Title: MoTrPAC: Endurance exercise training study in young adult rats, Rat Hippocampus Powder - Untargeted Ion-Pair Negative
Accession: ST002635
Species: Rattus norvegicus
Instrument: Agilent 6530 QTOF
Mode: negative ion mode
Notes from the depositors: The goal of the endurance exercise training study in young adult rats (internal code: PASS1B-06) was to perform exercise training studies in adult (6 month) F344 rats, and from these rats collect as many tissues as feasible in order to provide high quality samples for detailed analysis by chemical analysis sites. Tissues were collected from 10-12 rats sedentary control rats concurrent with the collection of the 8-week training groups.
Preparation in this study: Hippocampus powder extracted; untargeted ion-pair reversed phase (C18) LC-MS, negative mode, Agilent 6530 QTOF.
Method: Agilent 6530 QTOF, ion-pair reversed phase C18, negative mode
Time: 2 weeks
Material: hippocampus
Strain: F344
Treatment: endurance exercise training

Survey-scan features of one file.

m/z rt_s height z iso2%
772.039 595 2.7e3 - -
781.037 595 2.6e3 - -
1143.969 595 2.3e3 1 -
905.964 595 2.1e3 1 -
1171.963 595 2.1e3 - -
912.072 595 1.9e3 1 -
803.976 595 1.7e3 - -
485.102 595 1.5e3 - -
1147.042 595 1.4e3 - -
736.008 595 1.2e3 - -
999.231 595 1.1e3 - -
934.057 595 1.0e3 - -
999.110 596 3.6e3 1 -
807.046 596 2.4e3 1 -
1136.028 596 2.3e3 1 -
868.070 596 2.2e3 - -
1063.948 596 1.8e3 - -
1070.976 596 1.7e3 - -
612.011 596 1.2e3 - -
826.039 596 1.2e3 - -
1158.005 597 2.7e3 1 -
1022.953 597 2.2e3 - -
869.048 597 2.1e3 - -
369.000 597 1.7e3 - -
730.978 597 1.6e3 - -
1179.990 597 1.3e3 - -
693.002 598 3.7e3 - -
1120.026 598 2.2e3 1 -
1142.011 598 1.9e3 1 -
831.964 598 1.5e3 - -
773.085 598 1.3e3 1 -
893.900 598 1.1e3 - -
1109.984 599 4.7e3 - -
1175.037 599 3.8e3 1 -
1197.018 599 2.8e3 1 -
818.010 599 2.5e3 1 -
530.007 599 2.2e3 - -
532.983 599 1.9e3 - -
682.956 599 1.9e3 - -
891.013 599 1.6e3 - -
980.931 599 1.4e3 - -
1002.007 599 1.4e3 - -
890.897 599 1.1e3 1 66
553.902 599 1.0e3 - -
769.991 600 4.0e3 1 -
552.997 600 2.3e3 - -
802.016 600 1.8e3 1 -
918.996 600 1.4e3 - -
513.005 600 1.4e3 - -
574.977 600 1.4e3 - -
912.990 600 1.3e3 - -
320.979 600 1.1e3 - -
1023.989 600 1.1e3 1 -
673.969 600 1.1e3 - -
674.988 600 1.0e3 - -
1091.976 600 1.0e3 - -
405.029 601 3.4e3 - -
1111.011 601 1.8e3 - -
670.960 601 1.6e3 - -
791.974 601 1.3e3 - -
518.086 601 1.2e3 - -
655.999 601 1.1e3 - -
662.012 602 3.5e3 1 -
594.005 602 1.2e3 - -
683.993 602 1.1e3 - -
674.083 603 1.6e3 1 -
662.157 605 2.5e3 1 -
720.144 605 2.0e3 - -
604.106 605 2.0e3 1 38
611.145 606 3.3e3 - -
916.213 606 1.2e3 - -
540.055 607 1.3e3 - -
493.107 607 1.1e3 - -
889.947 611 1.1e3 - -
404.132 612 4.7e3 1 -
722.950 612 4.1e3 1 -
338.989 612 3.5e3 - -
1040.961 612 3.2e3 1 -
1062.945 612 2.1e3 1 -
1018.980 612 2.0e3 1 -
744.931 612 1.9e3 - -
1084.929 612 1.6e3 - -
766.109 612 1.5e3 1 -
744.126 613 1.8e3 - -
912.197 613 1.5e3 - -
390.116 613 1.4e3 - -
788.091 613 1.4e3 - -
845.985 613 1.3e3 - -
867.968 613 1.3e3 1 -
572.203 613 1.1e3 - -
740.187 614 4.2e3 1 37
426.113 614 1.5e3 - -
726.172 615 2.2e3 1 -
762.169 615 1.9e3 1 -
217.065 616 2.2e3 - -
435.137 616 1.6e3 - -
689.159 616 1.3e3 - -
762.083 616 1.2e3 - -
466.048 617 1.2e3 - -
633.127 617 1.2e3 - -
381.071 617 1.0e3 - -
302.043 618 2.0e3 - -
444.069 618 1.7e3 - -
299.069 618 1.6e3 - -
387.023 618 1.1e3 - -
909.379 619 2.5e3 1 -
734.161 619 1.3e3 1 -
443.252 619 1.2e3 - -
124.985 620 1.1e3 - -
913.159 621 1.4e3 - -
717.084 622 2.6e3 - -
495.022 622 2.0e3 - -
774.074 622 1.6e3 - -
870.037 622 1.5e3 - -
796.057 622 1.4e3 - -
687.042 622 1.2e3 - -
410.043 623 4.6e3 - -
730.113 623 3.4e3 1 -
572.219 623 3.3e3 1 -
1043.157 623 2.5e3 - -
637.122 623 2.0e3 - -
683.166 623 1.9e3 - -
854.044 623 1.5e3 - -
1065.138 623 1.3e3 - -
1013.117 623 1.2e3 - -
862.369 623 1.2e3 - -
432.025 623 1.2e3 - -
802.063 623 1.1e3 - -
941.213 624 3.6e3 1 -
665.064 624 3.4e3 1 -
752.095 624 3.3e3 1 -
848.057 624 3.1e3 1 -
991.135 624 3.0e3 1 -
643.080 624 2.7e3 - -
963.194 624 2.6e3 1 -
689.089 624 2.3e3 - -
1100.150 624 1.9e3 1 -
998.202 624 1.6e3 - -
1037.152 624 1.4e3 - -
969.150 624 1.3e3 - -
771.097 624 1.2e3 - -
1119.150 624 1.1e3 - -
985.176 624 1.1e3 - -
1196.119 624 1.0e3 - -
832.061 625 4.7e3 1 -
667.107 625 4.6e3 1 -
949.212 625 4.4e3 1 -
1056.184 625 4.3e3 1 20
1078.167 625 4.0e3 1 41
749.114 625 3.9e3 - -
146.046 625 3.6e3 - -
96.010 625 3.3e3 - -
727.130 625 3.3e3 - -
790.167 625 3.1e3 1 19
128.035 625 3.0e3 - -
933.248 625 2.9e3 1 -
1015.162 625 2.9e3 1 28
1075.186 625 2.8e3 1 -
1158.134 625 2.7e3 1 -
976.217 625 2.1e3 - -
1174.128 625 2.1e3 1 -
1188.441 625 2.0e3 1 37
407.068 625 1.8e3 - -
1097.169 625 1.7e3 1 35
1180.120 625 1.6e3 - -
1166.459 625 1.5e3 1 -
1094.161 625 1.5e3 1 -
226.036 625 1.5e3 - -
68.411 625 1.4e3 - -
1072.177 625 1.4e3 - -
550.109 625 1.3e3 - -
768.089 625 1.3e3 - -
429.051 625 1.1e3 - -
182.046 625 1.1e3 - -
1053.202 625 1.1e3 - -
68.162 626 3.0e3 - -
68.245 626 2.6e3 - -
68.079 626 2.1e3 - -
68.328 626 2.1e3 - -
823.155 627 1.5e3 1 -
69.995 627 1.3e3 - -
70.078 627 1.1e3 - -
812.149 627 1.1e3 - -
1114.210 628 4.6e3 - -
1013.177 628 4.4e3 1 -
1035.160 628 2.5e3 1 -
745.024 628 1.0e3 - -
1137.197 629 1.6e3 - -
587.097 630 2.1e3 - -
237.008 630 1.6e3 - -
832.101 631 3.3e3 1 -
854.112 631 2.2e3 - -
191.019 631 2.2e3 - -
693.188 631 2.1e3 - -
1172.165 631 2.1e3 1 -
1194.143 631 1.8e3 1 -
671.204 631 1.7e3 - -
743.027 631 1.6e3 1 -
1150.179 631 1.3e3 1 -
705.118 631 1.3e3 - -
